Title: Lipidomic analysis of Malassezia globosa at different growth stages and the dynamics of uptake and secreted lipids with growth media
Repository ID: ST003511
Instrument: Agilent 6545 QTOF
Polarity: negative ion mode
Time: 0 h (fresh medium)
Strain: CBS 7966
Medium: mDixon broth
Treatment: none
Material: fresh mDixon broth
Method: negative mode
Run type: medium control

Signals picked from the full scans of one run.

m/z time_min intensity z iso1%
239.060 19.25 3.8e3 1 23
1098.203 19.29 4.0e3 1 88
1097.202 19.30 3.6e3 - -
1502.158 19.32 3.7e3 - -
1500.159 19.35 3.5e3 1 115
1158.171 19.40 2.6e4 1 103
1157.170 19.41 2.3e4 - -
783.564 19.51 3.8e3 - -
713.578 19.51 3.6e3 - -
239.060 19.94 3.5e3 - -
239.060 20.57 4.1e3 1 25
204.997 20.57 3.7e3 - -
103.002 21.09 3.3e3 - -
515.323 21.14 4.3e3 - -
239.060 21.16 3.4e3 - -
223.029 21.16 3.3e3 - -
339.201 21.21 3.8e3 - -
489.314 21.25 4.2e3 1 29
461.311 21.27 3.3e3 - -
1440.193 21.35 5.5e3 - -
473.313 21.35 4.6e3 - -
459.315 21.35 3.3e3 - -
1442.191 21.35 5.4e3 1 75
204.997 21.35 5.1e3 - -
1499.157 21.35 3.9e3 1 125
457.300 21.36 7.4e3 - -
429.269 21.36 4.6e3 - -
657.395 21.37 6.4e3 1 53
1439.191 21.37 3.7e3 - -
1441.192 21.37 6.3e3 - -
445.319 21.38 3.4e3 - -
219.049 21.38 3.6e3 - -
239.060 21.69 3.8e3 1 24
485.317 21.78 3.3e3 - -
1529.355 21.81 3.6e3 1 80
489.314 21.86 4.0e3 - -
843.747 21.90 4.2e3 1 55
461.311 21.95 3.8e3 - -
515.323 21.95 4.0e3 - -
1440.192 22.05 5.0e3 - -
429.268 22.05 1.1e4 1 26
1723.214 22.05 4.2e3 - -
657.395 22.06 1.8e4 1 47
457.300 22.06 1.5e4 1 28
761.600 22.06 5.7e3 1 61
1500.159 22.06 4.0e3 1 107
445.318 22.06 3.9e3 - -
1441.191 22.06 5.9e3 1 77
456.304 22.06 4.3e3 - -
417.323 22.07 4.8e3 - -
1279.101 22.07 4.1e3 - -
565.380 22.07 4.5e3 1 44
1724.213 22.07 4.2e3 1 75
1722.214 22.07 3.3e3 - -
219.049 22.08 5.4e3 - -
459.315 22.08 4.8e3 - -
204.997 22.10 5.7e3 - -
239.060 22.11 3.7e3 - -
1602.375 22.40 3.4e3 1 117
515.323 22.52 3.7e3 - -
488.313 22.58 1.3e4 - -
239.060 22.67 6.1e3 1 17
165.041 22.67 4.4e3 - -
313.079 22.67 3.5e3 1 31
1723.215 22.68 4.7e3 - -
1845.147 22.68 3.5e3 1 71
457.300 22.69 1.5e4 - -
429.269 22.69 9.2e3 1 25
1819.438 22.69 3.8e3 1 131
1782.182 22.69 3.7e3 1 116
657.395 22.70 2.0e4 - -
223.029 22.70 4.7e3 - -
456.303 22.70 4.3e3 - -
290.055 22.70 3.3e3 - -
204.997 22.71 6.9e3 - -
219.049 22.71 6.1e3 - -
565.380 22.71 5.7e3 - -
459.315 22.71 5.6e3 - -
291.051 22.71 5.0e3 - -
458.307 22.71 4.4e3 - -
1724.214 22.71 4.0e3 - -
761.600 22.72 7.5e3 1 63
473.313 22.72 6.6e3 1 35
428.272 22.72 3.3e3 - -
417.323 22.72 5.0e3 - -
1843.147 22.72 3.5e3 1 104
501.363 22.72 3.3e3 - -
218.053 22.72 3.3e3 - -
658.398 22.73 9.3e3 - -
445.319 22.73 4.1e3 - -
115.920 23.05 3.5e3 - -
486.313 23.11 2.1e4 - -
515.323 23.15 4.0e3 - -
487.310 23.17 4.4e4 - -
417.323 23.25 5.9e3 1 28
459.315 23.26 6.3e3 - -
456.303 23.26 4.3e3 - -
1783.181 23.26 3.4e3 - -
657.395 23.27 1.9e4 - -
457.300 23.27 1.5e4 1 27
